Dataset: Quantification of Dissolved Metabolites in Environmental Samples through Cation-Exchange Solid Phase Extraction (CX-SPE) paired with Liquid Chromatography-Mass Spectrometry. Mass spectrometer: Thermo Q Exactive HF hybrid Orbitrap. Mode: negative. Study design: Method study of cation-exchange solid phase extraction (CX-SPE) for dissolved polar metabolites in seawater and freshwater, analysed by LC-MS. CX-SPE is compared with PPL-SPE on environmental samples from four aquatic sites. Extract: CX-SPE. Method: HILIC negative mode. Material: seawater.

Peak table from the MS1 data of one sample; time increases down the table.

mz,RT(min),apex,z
76.987,14.00,4.2e4,-
155.988,14.03,8.8e4,-
110.043,14.03,8.2e4,-
108.039,14.03,7.1e4,-
150.030,14.03,6.8e4,-
339.201,14.03,4.1e4,-
122.035,14.05,2.2e5,-
124.051,14.05,1.8e5,-
146.054,14.05,5.3e4,-
158.072,14.05,4.7e4,-
95.975,14.05,3.7e4,-
138.977,14.06,6.7e4,-
115.075,14.11,1.3e5,-
122.035,14.13,2.3e5,-
61.001,14.13,1.2e5,-
112.039,14.13,4.7e4,-
171.102,14.13,3.5e4,-
227.107,14.14,6.1e4,-
138.030,14.14,5.3e4,-
243.100,14.14,4.4e4,-
159.030,14.14,4.1e4,-
370.864,14.14,3.5e4,-
214.080,14.16,2.7e5,-
145.983,14.16,5.2e4,-
210.059,14.20,1.8e5,-
99.019,14.20,1.4e5,-
141.000,14.20,1.4e5,-
112.998,14.20,6.1e4,-
179.057,14.20,5.0e4,-
176.082,14.20,3.8e4,-
94.040,14.20,3.7e4,-
122.024,14.20,3.6e4,-
139.006,14.21,1.2e5,-
283.639,14.21,9.5e4,-
110.939,14.21,8.7e4,-
330.871,14.23,4.6e4,-
117.045,14.23,3.6e4,-
286.891,14.26,5.5e4,-
122.035,14.28,1.8e5,-
297.154,14.28,3.8e4,-
185.046,14.28,3.8e4,-
255.100,14.29,3.5e4,-
100.490,14.33,7.3e4,-
127.896,14.33,4.2e4,-
142.040,14.34,4.9e4,-
118.998,14.36,1.5e5,-
149.008,14.38,2.4e5,-
136.942,14.38,1.3e5,-
348.870,14.38,4.1e4,-
237.089,14.38,3.6e4,-
108.056,14.39,7.2e4,-
168.981,14.39,7.0e4,-
176.046,14.39,3.8e4,-
84.027,14.39,3.8e4,-
125.899,14.41,8.1e4,-
107.037,14.41,4.7e4,-
508.919,14.41,4.6e4,-
201.040,14.41,3.9e4,-
95.013,14.42,1.5e5,-
285.965,14.42,9.3e4,-
61.027,14.42,8.0e4,-
258.945,14.42,3.7e4,-
79.956,14.44,2.9e5,-
93.034,14.44,2.7e5,-
461.034,14.44,4.6e4,-
302.363,14.44,4.3e4,-
424.963,14.46,2.7e5,1
171.983,14.46,2.7e5,-
374.952,14.46,2.7e5,-
156.996,14.46,1.4e5,-
368.925,14.46,1.2e5,-
452.930,14.46,1.2e5,-
158.975,14.46,1.0e5,-
312.964,14.46,9.9e4,-
446.944,14.46,8.6e4,-
468.926,14.46,6.4e4,-
302.372,14.46,4.0e4,-
278.935,14.46,3.7e4,-
100.986,14.47,2.6e5,-
434.898,14.47,8.4e4,-
63.961,14.47,5.8e4,-
158.016,14.47,5.3e4,-
364.900,14.47,5.2e4,-
92.032,14.47,5.2e4,-
320.936,14.47,5.2e4,-
82.960,14.47,4.2e4,-
217.072,14.47,3.8e4,-
122.035,14.49,2.7e5,-
328.933,14.49,2.2e5,-
94.004,14.49,5.3e4,-
154.061,14.49,5.2e4,-
342.918,14.49,4.7e4,-
151.051,14.49,4.6e4,-
176.057,14.49,3.9e4,-
137.071,14.49,3.5e4,-
158.046,14.50,6.1e4,-
121.043,14.50,3.6e4,-
119.024,14.52,1.2e5,-
89.013,14.52,9.0e4,-
143.071,14.52,4.8e4,-
135.067,14.52,4.7e4,-
200.057,14.52,4.4e4,-
96.987,14.52,4.3e4,-
235.122,14.52,3.7e4,-
237.089,14.52,3.6e4,-
141.066,14.52,3.5e4,-
118.040,14.54,3.0e5,-
114.935,14.54,9.7e4,-
210.079,14.54,6.2e4,-
118.941,14.55,2.8e5,-
124.051,14.57,1.8e5,-
350.870,14.57,3.9e4,-
215.997,14.59,8.2e4,-
146.965,14.59,6.5e4,-
400.868,14.59,6.2e4,-
137.046,14.59,4.6e4,-
145.983,14.59,3.9e4,-
216.934,14.60,7.8e4,-
119.946,14.60,3.9e4,-
377.983,14.60,3.8e4,-
150.962,14.62,7.8e4,-
171.102,14.62,3.6e4,-
214.080,14.65,2.2e5,-
205.073,14.65,4.2e4,-
98.955,14.67,2.8e5,-
138.030,14.67,6.2e4,-
256.927,14.67,4.9e4,-
132.039,14.67,3.6e4,-
370.864,14.68,6.1e4,-
204.497,14.70,2.0e5,2
264.899,14.70,1.3e5,-
190.965,14.70,4.0e4,-
290.947,14.70,3.5e4,-
209.976,14.72,6.2e4,-
366.928,14.72,5.0e4,-
280.873,14.72,3.5e4,-
330.871,14.73,8.0e4,-
307.986,14.73,3.6e4,-
124.051,14.75,1.9e5,-
108.019,14.75,1.5e5,-
177.078,14.75,1.4e5,-
187.062,14.75,1.3e5,-
110.969,14.75,1.2e5,-
93.008,14.75,1.2e5,-
173.046,14.75,1.1e5,-
152.046,14.75,8.3e4,-
69.008,14.75,7.4e4,-
61.027,14.75,6.2e4,-
179.057,14.75,5.5e4,-
156.056,14.75,5.0e4,-
174.078,14.75,4.4e4,-
151.062,14.75,4.4e4,-
210.972,14.76,2.9e5,-
134.035,14.76,2.8e5,-
122.035,14.76,2.4e5,-
95.024,14.76,2.4e5,-
90.009,14.76,2.2e5,-
262.954,14.76,1.6e5,-
216.981,14.76,1.4e5,-
200.965,14.76,1.1e5,-
134.071,14.76,1.0e5,-
287.954,14.76,8.9e4,-
140.046,14.76,7.2e4,-
252.902,14.76,6.9e4,-
139.051,14.76,6.5e4,-
161.083,14.76,6.3e4,-
198.954,14.76,6.3e4,-
269.943,14.76,5.5e4,-
191.094,14.76,5.3e4,-
104.024,14.76,5.3e4,-
160.062,14.76,5.2e4,-
162.078,14.76,5.0e4,-
178.062,14.76,4.9e4,-
204.089,14.76,4.8e4,-
406.831,14.76,4.5e4,-
146.054,14.76,4.3e4,-
173.035,14.76,4.2e4,-
143.035,14.76,4.0e4,-
199.073,14.76,3.8e4,-
224.906,14.78,2.4e5,-
114.935,14.78,9.6e4,-
402.805,14.78,5.4e4,-
196.062,14.78,4.9e4,-
289.950,14.78,4.8e4,-
107.986,14.80,1.6e5,-
181.328,14.80,1.0e5,-
120.019,14.80,5.7e4,-
348.917,14.80,5.5e4,-
211.074,14.80,4.3e4,-
286.004,14.80,3.9e4,-
169.051,14.80,3.5e4,-
270.940,14.81,2.2e5,-
260.874,14.81,2.0e5,-
300.866,14.81,7.6e4,-
380.823,14.81,6.8e4,-
243.088,14.81,5.7e4,-
159.030,14.81,3.8e4,-
177.041,14.81,3.5e4,-
478.790,14.83,7.3e4,-
500.773,14.83,5.3e4,-
123.019,14.85,8.5e4,-
158.072,14.85,5.1e4,-
203.056,14.85,5.0e4,-
255.100,14.85,4.1e4,-
214.080,14.86,2.4e5,-
270.926,14.86,2.1e5,-
226.003,14.86,7.2e4,-
336.859,14.88,2.8e5,-
81.952,14.88,1.1e5,-
139.969,14.88,1.0e5,-
64.000,14.88,9.1e4,-
212.132,14.88,7.7e4,-
612.829,14.88,6.0e4,-
95.983,14.88,5.7e4,-
94.997,14.88,3.8e4,-
314.877,14.89,1.4e5,-
61.017,14.89,1.0e5,-
648.901,14.89,9.2e4,-
157.011,14.89,6.5e4,-
236.938,14.91,1.7e5,-
134.915,14.91,1.6e5,-
210.992,14.91,7.8e4,-
283.629,14.91,7.6e4,-
232.883,14.91,6.9e4,-
470.898,14.91,5.1e4,-
308.049,14.92,2.0e5,-
95.951,14.92,1.9e5,-
176.916,14.92,1.6e5,-
120.937,14.92,1.6e5,-
218.905,14.92,1.4e5,-
180.942,14.92,1.1e5,-
227.102,14.92,1.0e5,-
684.972,14.92,1.0e5,-
236.884,14.92,8.3e4,-
61.027,14.92,8.2e4,-
61.010,14.92,6.7e4,-
152.917,14.92,5.4e4,-
196.931,14.94,2.7e5,-
61.116,14.94,2.4e5,-
65.997,14.94,1.9e5,-
409.002,14.94,1.8e5,-
141.000,14.94,1.4e5,-
97.207,14.94,1.1e5,-
492.880,14.94,1.1e5,-
227.104,14.94,1.0e5,-
161.046,14.94,9.5e4,-
254.895,14.94,9.3e4,-
175.937,14.94,8.8e4,-
61.036,14.94,8.2e4,-
804.920,14.94,6.4e4,-
122.035,14.96,2.4e5,-
66.009,14.96,2.3e5,-
124.051,14.96,1.9e5,-
100.039,14.96,1.3e5,-
133.059,14.96,1.0e5,-
528.951,14.96,1.0e5,-
69.008,14.96,1.0e5,-
164.082,14.96,9.0e4,-
203.093,14.96,7.2e4,-
200.094,14.96,6.0e4,-
120.019,14.96,6.0e4,-
96.712,14.97,1.1e5,-
176.933,14.97,1.0e5,-
339.905,14.97,4.9e4,-
121.044,14.97,4.2e4,-
218.944,14.99,7.9e4,-
210.078,14.99,6.8e4,-
206.163,14.99,5.6e4,-
348.870,14.99,4.6e4,-
200.057,14.99,4.6e4,-
338.855,14.99,4.3e4,-
288.950,15.00,1.4e5,-
253.915,15.00,1.0e5,-
138.984,15.00,8.1e4,-
270.940,15.00,8.0e4,-
272.922,15.00,6.2e4,-
140.071,15.00,4.8e4,-
180.981,15.00,3.9e4,-
215.010,15.00,3.7e4,-
89.990,15.00,3.7e4,-
238.891,15.02,2.5e5,-
191.019,15.02,1.8e5,-
456.809,15.02,1.4e5,-
170.996,15.02,9.2e4,-
210.972,15.02,9.0e4,-
254.912,15.02,8.9e4,-
203.056,15.02,8.1e4,-
612.829,15.02,8.0e4,-
125.899,15.02,7.0e4,-
576.758,15.02,6.4e4,-
215.997,15.02,5.5e4,-
185.999,15.02,4.6e4,-
132.029,15.02,4.4e4,-
260.874,15.04,2.3e5,-
114.994,15.04,1.6e5,-
358.841,15.04,1.2e5,-
184.991,15.04,1.2e5,-
478.791,15.04,9.9e4,-
139.006,15.04,9.8e4,-
348.903,15.04,9.2e4,-
212.018,15.04,7.2e4,-
598.740,15.04,5.4e4,-
98.966,15.04,3.7e4,-
380.823,15.05,8.7e4,-
190.965,15.05,6.2e4,-
500.773,15.05,6.0e4,-
116.959,15.05,5.8e4,-
230.997,15.07,2.1e5,-
300.866,15.07,8.8e4,-
262.954,15.07,5.2e4,-
195.051,15.07,4.5e4,-
402.805,15.07,4.4e4,-
61.017,15.08,1.1e5,-
366.838,15.08,5.1e4,-
76.003,15.08,3.6e4,-
214.080,15.10,2.0e5,-
178.062,15.10,4.4e4,-
217.985,15.10,3.7e4,-
224.906,15.12,3.0e5,-
146.035,15.12,1.1e5,-
237.089,15.12,4.2e4,-
211.074,15.12,3.8e4,-
158.016,15.14,3.5e4,-
164.035,15.14,3.5e4,-
61.001,15.15,3.0e5,-
208.934,15.15,1.2e5,-
240.881,15.15,4.4e4,-
174.908,15.15,3.9e4,-
235.954,15.17,4.9e4,-
115.075,15.18,1.4e5,-
210.932,15.18,5.9e4,-
406.831,15.18,3.6e4,-
232.925,15.22,1.3e5,-
330.871,15.22,1.0e5,-
174.954,15.22,9.2e4,-
166.062,15.22,6.2e4,-
307.986,15.22,4.6e4,-
280.873,15.22,4.0e4,-
154.061,15.22,3.6e4,-
264.899,15.23,1.7e5,-
147.029,15.23,6.8e4,-
188.331,15.23,4.6e4,-
286.913,15.23,3.9e4,-
132.020,15.23,3.5e4,-
122.035,15.25,2.1e5,-
139.006,15.27,9.1e4,-
188.094,15.27,3.9e4,-
227.105,15.29,4.6e4,-
239.140,15.29,4.4e4,-
114.935,15.30,8.0e4,-
61.998,15.35,5.6e4,-
243.993,15.38,9.7e4,-
171.102,15.38,4.3e4,-
237.090,15.38,3.7e4,-
215.010,15.38,3.6e4,-
142.040,15.40,5.0e4,-
145.983,15.40,3.9e4,-
173.957,15.42,1.2e5,-
119.060,15.42,5.8e4,-
90.009,15.43,1.8e5,-
114.935,15.43,8.6e4,-
250.037,15.43,3.9e4,-
206.047,15.47,7.8e4,-
436.835,15.48,6.0e4,-
139.006,15.50,9.0e4,-
122.035,15.52,2.1e5,-
235.122,15.52,3.8e4,-
61.001,15.53,2.2e5,-
85.028,15.53,8.3e4,-
155.035,15.53,3.7e4,-
82.960,15.55,3.7e4,-
122.035,15.56,2.8e5,-
166.062,15.56,8.2e4,-
230.105,15.56,3.7e4,-
61.027,15.58,7.0e4,-
212.018,15.58,6.7e4,-
173.009,15.58,3.6e4,-
104.024,15.60,5.1e4,-
214.081,15.61,2.0e5,-
189.040,15.61,1.0e5,-
178.934,15.61,4.3e4,-
117.045,15.66,3.7e4,-
212.133,15.68,6.3e4,-
377.984,15.68,4.3e4,-
61.002,15.71,2.0e5,-
174.962,15.71,3.5e4,-
214.080,15.73,2.2e5,-
350.870,15.73,4.0e4,-
132.867,15.75,6.6e4,-
195.992,15.75,6.1e4,-
227.104,15.75,4.0e4,-
134.864,15.75,3.8e4,-
122.035,15.78,2.9e5,-
124.051,15.78,2.0e5,-
61.017,15.78,1.1e5,-
166.062,15.78,8.3e4,-
158.046,15.78,6.4e4,-
61.007,15.78,5.3e4,-
79.029,15.78,3.6e4,-
162.030,15.79,5.1e4,-
